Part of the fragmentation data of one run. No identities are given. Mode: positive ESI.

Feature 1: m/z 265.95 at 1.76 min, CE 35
Major: 249.04

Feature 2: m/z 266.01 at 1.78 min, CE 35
Major: 249.08

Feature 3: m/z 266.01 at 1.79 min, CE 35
Major: 249.08

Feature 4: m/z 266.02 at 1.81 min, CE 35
Major: 249.03

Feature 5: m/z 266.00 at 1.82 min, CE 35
Major: 249.06

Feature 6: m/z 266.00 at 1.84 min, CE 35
Major: 249.08

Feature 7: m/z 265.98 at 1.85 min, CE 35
Major: 249.13

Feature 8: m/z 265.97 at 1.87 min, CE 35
Major: 249.11

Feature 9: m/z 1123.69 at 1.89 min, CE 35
Minor: 995.60 1037.57 1095.63 | Moderate: 994.56 1067.64 1106.63 1107.74 | Major: 1065.58 1066.62 1105.61

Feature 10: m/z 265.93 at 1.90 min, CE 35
Major: 249.03

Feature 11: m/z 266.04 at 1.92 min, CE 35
Major: 249.03

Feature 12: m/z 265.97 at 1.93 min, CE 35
Major: 249.04

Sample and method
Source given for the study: Lotus japonicus
Acquired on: LTQ-FT (Thermo Fisher Scientific)
Run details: organism: Lotus japonicus; tissue: flower; ecotype: MG-20
Title: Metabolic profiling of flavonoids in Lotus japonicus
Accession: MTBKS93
